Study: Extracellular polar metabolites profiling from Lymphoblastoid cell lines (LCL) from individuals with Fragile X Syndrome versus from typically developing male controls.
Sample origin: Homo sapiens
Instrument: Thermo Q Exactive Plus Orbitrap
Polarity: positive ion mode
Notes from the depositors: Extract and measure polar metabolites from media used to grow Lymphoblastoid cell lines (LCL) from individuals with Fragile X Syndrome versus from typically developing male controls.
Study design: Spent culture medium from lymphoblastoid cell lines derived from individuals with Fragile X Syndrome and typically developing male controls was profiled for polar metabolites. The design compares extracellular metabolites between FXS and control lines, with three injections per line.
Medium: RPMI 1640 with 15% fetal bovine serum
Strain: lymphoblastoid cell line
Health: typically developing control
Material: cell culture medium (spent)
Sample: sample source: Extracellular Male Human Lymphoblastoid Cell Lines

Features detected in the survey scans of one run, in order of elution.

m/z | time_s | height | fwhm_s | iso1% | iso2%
168.102 | 8 | 2.7e4 | 9 | - | -
114.104 | 9 | 4.2e4 | 6 | - | -
371.162 | 9 | 2.2e4 | 10 | - | -
197.103 | 11 | 2.1e4 | 7 | - | -
153.113 | 12 | 2.5e4 | 13 | - | -
133.076 | 12 | 2.3e4 | 9 | - | -
112.040 | 12 | 1.9e4 | 9 | - | -
131.126 | 13 | 2.7e4 | 10 | - | -
135.080 | 13 | 2.3e4 | 28 | - | -
133.105 | 15 | 3.1e4 | 23 | - | -
138.128 | 16 | 2.9e4 | 19 | - | -
141.138 | 18 | 3.1e5 | 66 | - | -
124.041 | 18 | 3.0e4 | 12 | - | -
158.129 | 18 | 2.8e4 | 20 | - | -
130.154 | 19 | 5.1e4 | 16 | - | -
569.499 | 19 | 3.3e4 | 25 | - | -
140.143 | 19 | 2.7e4 | 44 | - | -
680.479 | 19 | 2.5e4 | 13 | - | -
178.159 | 19 | 2.3e4 | 10 | - | -
194.905 | 21 | 3.2e4 | 23 | - | -
213.123 | 21 | 2.9e4 | 44 | - | -
283.175 | 21 | 2.8e4 | 13 | - | -
160.097 | 21 | 2.6e4 | 20 | - | -
117.960 | 21 | 2.5e4 | 15 | - | -
327.300 | 21 | 2.3e4 | 13 | - | -
164.143 | 21 | 2.2e4 | 20 | - | -
850.783 | 22 | 3.5e4 | 9 | - | -
215.175 | 22 | 2.6e4 | 10 | - | -
198.124 | 24 | 2.9e4 | 34 | - | -
162.907 | 24 | 2.4e4 | 41 | - | -
232.119 | 25 | 2.8e4 | 26 | - | -
902.812 | 25 | 2.7e4 | 28 | - | -
120.056 | 25 | 2.5e4 | 83 | - | -
216.124 | 25 | 2.3e4 | 19 | - | -
125.090 | 27 | 3.5e4 | 12 | - | -
344.227 | 27 | 2.9e4 | 13 | - | -
710.516 | 27 | 2.5e4 | 36 | - | -
432.280 | 27 | 2.1e4 | 20 | - | -
126.077 | 28 | 2.8e4 | 96 | - | -
206.103 | 28 | 2.6e4 | 16 | - | -
